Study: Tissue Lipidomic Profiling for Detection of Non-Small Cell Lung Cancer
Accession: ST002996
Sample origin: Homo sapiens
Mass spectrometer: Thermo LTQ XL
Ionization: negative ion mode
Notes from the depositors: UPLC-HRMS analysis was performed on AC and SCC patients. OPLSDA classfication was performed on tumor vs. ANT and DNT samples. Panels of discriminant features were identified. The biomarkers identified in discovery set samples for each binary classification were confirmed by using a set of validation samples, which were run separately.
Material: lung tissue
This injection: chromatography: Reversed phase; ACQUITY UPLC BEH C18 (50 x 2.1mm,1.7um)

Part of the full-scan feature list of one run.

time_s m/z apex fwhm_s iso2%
34 169.0861 1.3e6 11 -
34 121.0282 8.0e5 17 -
34 295.1090 7.2e5 9 -
36 463.0305 1.5e6 8 42
36 539.0497 1.1e6 11 78
36 225.1129 9.0e5 11 -
36 281.1395 9.0e5 11 -
36 488.2382 7.5e5 9 -
36 279.1239 7.2e5 10 -
36 189.1126 6.8e5 11 -
37 471.0622 3.2e6 10 60
37 461.0337 1.6e6 8 -
37 515.0885 7.7e5 8 68
38 173.1035 1.8e6 19 -
38 293.1760 7.4e5 10 -
41 666.0610 2.3e7 10 13
41 265.1481 5.6e6 10 5
41 154.0611 1.5e6 26 -
41 664.0663 1.3e6 9 -
41 271.1035 1.0e6 13 -
41 335.2232 7.0e5 11 -
46 619.2897 1.7e6 10 -
46 309.1744 1.2e6 11 106
48 319.2281 2.0e6 10 -
48 353.2006 7.5e5 11 -
49 507.2730 2.0e6 12 5
49 325.1845 1.6e6 10 7
50 293.1795 3.9e6 11 5
50 524.2784 3.2e6 11 -
50 588.3314 2.6e6 10 9
50 217.0480 1.3e6 21 32
51 500.2790 3.8e7 10 5
51 568.2664 8.1e5 9 -
53 528.2735 2.7e6 11 -
53 564.3311 1.9e6 11 8
53 377.0858 7.9e5 19 32
55 476.2785 3.1e6 11 6
55 571.2895 1.0e6 12 -
57 526.2944 2.2e6 12 -
57 522.2839 1.6e6 11 -
57 597.3054 1.5e6 11 8
57 339.2001 1.2e6 10 -
57 337.2058 7.4e5 10 -
58 295.0646 1.8e6 27 -
58 483.2732 1.8e6 12 -
58 255.2328 7.4e5 11 -
59 509.2886 5.0e6 13 6
60 489.2777 1.8e6 9 6
60 473.2827 1.3e6 8 -
60 502.2961 7.6e5 9 -
64 528.3098 5.9e6 10 6
64 592.3265 1.0e6 16 -
64 618.3422 6.7e5 22 -
65 540.3311 1.1e7 11 5
65 566.3468 2.2e6 12 6
65 608.3576 1.7e6 14 -
65 321.2107 9.2e5 11 -
66 452.2785 5.5e6 12 4
66 638.3684 1.6e6 13 -
68 478.2941 8.5e6 12 3
68 590.3471 1.0e6 18 -
68 634.3735 9.8e5 14 -
68 680.3788 8.6e5 18 -
68 664.3840 7.6e5 21 -
68 606.3422 6.7e5 16 -
70 550.3155 1.1e6 12 -
70 690.3992 7.2e5 15 -
72 112.9842 7.0e6 9 -
72 524.3349 8.5e5 10 -
73 576.3311 1.8e6 31 -
75 599.3210 1.8e7 12 7
75 481.3536 1.1e6 9 -
76 191.0190 4.9e6 13 -
76 526.3517 1.2e6 10 -
76 390.2685 6.6e5 9 -
77 436.2834 7.0e6 11 3
77 524.2995 6.5e6 12 5
77 534.3203 2.5e6 13 6
77 173.0082 1.8e6 29 -
77 697.3575 1.5e6 13 10
77 578.3475 7.5e5 14 -
78 622.3368 7.6e5 13 -
79 511.3042 4.3e6 23 -
79 462.2992 2.2e6 11 -
79 560.3360 1.6e6 26 -
81 271.2278 1.1e6 10 -
81 694.4305 6.9e5 12 -
83 562.3520 1.5e6 18 -
83 650.3682 8.3e5 18 -
89 568.3624 9.2e6 11 5
90 602.3476 1.3e6 21 -
90 600.3673 1.2e6 14 -
90 620.3576 1.1e6 25 -
90 588.3677 8.7e5 17 -
90 425.3275 8.3e5 8 -
90 594.3417 8.2e5 14 21
90 594.3779 7.4e5 13 -
91 419.2570 8.1e6 11 4
91 451.2833 2.7e6 11 -
91 279.0892 2.2e6 19 -
91 860.4942 1.8e6 15 -
91 834.4780 1.4e6 21 -
91 612.3679 1.3e6 12 -
91 858.4781 1.2e6 14 -
91 586.3518 1.0e6 21 -
91 666.4013 1.0e6 18 -
91 648.3893 9.8e5 12 -
91 303.2330 8.0e5 10 -
91 249.0785 7.5e5 18 -
91 702.3993 6.8e5 13 -
92 634.3733 1.1e6 15 -
92 450.2992 1.0e6 11 -
92 293.1779 7.5e5 15 -
95 126.9037 4.2e6 15 -
95 826.4885 2.7e6 18 -
95 842.4834 2.5e6 14 -
95 816.4680 1.6e6 19 -
95 626.3835 1.5e6 12 -
95 824.4725 1.5e6 14 -
95 604.3628 1.4e6 15 -
95 636.3890 1.2e6 21 54
95 616.3626 1.1e6 13 -
95 265.1479 9.8e5 15 -
95 840.4678 9.5e5 14 -
95 133.0130 9.2e5 17 -
95 670.3729 8.8e5 13 -
95 672.3889 8.5e5 12 -
95 662.3852 8.4e5 11 -
95 311.1688 7.2e5 15 -
95 684.3884 7.2e5 13 -
95 814.4524 6.9e5 15 -
95 870.5149 6.8e5 17 -
95 859.4937 6.7e5 14 -
95 628.3630 6.7e5 13 -
95 730.4303 6.6e5 23 -
95 620.3941 6.6e5 12 -
97 480.3098 4.4e7 10 5
97 818.4833 3.7e6 18 -
97 217.0479 3.5e6 17 31
97 578.3469 3.3e6 12 -
97 844.4989 3.1e6 15 -
97 800.4727 3.0e6 18 -
97 618.3785 2.2e6 10 -
97 610.3519 2.2e6 8 -
97 802.4887 1.8e6 21 -
97 798.4568 1.7e6 13 -
97 339.2001 1.6e6 14 -
97 325.1844 1.4e6 13 -
97 784.4771 1.4e6 14 -
97 341.1259 1.3e6 18 -
97 829.5073 1.1e6 17 -
97 782.4610 1.0e6 17 -
97 820.5039 9.9e5 15 -
97 808.4778 8.9e5 15 -
97 963.5089 7.9e5 17 -
97 674.4046 7.9e5 12 -
97 822.4253 7.8e5 12 -
97 630.3783 7.4e5 17 -
97 654.3780 7.0e5 14 -
97 506.3262 6.9e5 12 -
97 518.3388 6.7e5 8 -
99 427.2870 3.3e6 11 -
99 519.3344 2.7e6 11 -
99 667.5335 2.5e6 8 -
99 981.5202 1.5e6 19 24
99 426.2911 8.7e5 12 -
100 803.5098 1.7e6 13 -
101 435.2883 9.0e5 8 -
102 403.2619 1.0e6 7 -
103 801.4907 8.1e5 7 -
104 437.3038 7.5e5 8 -
107 295.0646 1.8e6 49 -
109 562.3518 1.5e6 17 6
111 464.3148 1.7e7 13 3
111 872.5303 8.0e5 37 -
115 466.3316 1.6e6 13 5
129 174.9552 7.4e5 156 -
129 949.5296 6.9e5 27 -
130 828.5041 2.1e6 15 -
130 786.4935 2.1e6 11 -
130 846.5143 1.9e6 23 28
130 812.5090 1.6e6 23 -
130 810.4935 1.5e6 17 -
130 862.5096 1.5e6 31 20
130 801.4944 1.4e6 10 -
130 341.1258 1.2e6 27 -
130 491.3204 1.2e6 9 -
130 931.5198 9.4e5 13 -
130 339.2000 8.0e5 11 -
130 325.1844 7.9e5 11 -
130 808.4778 7.2e5 12 -
131 768.4828 2.8e6 10 -
131 850.5463 1.2e6 21 -
135 126.9037 4.0e6 22 -
136 465.3047 5.7e7 11 3
138 647.3841 3.0e6 11 10
138 834.5505 1.4e6 30 -
138 249.0785 8.5e5 20 -
140 279.0892 2.8e6 22 -
140 191.0190 1.8e6 14 -
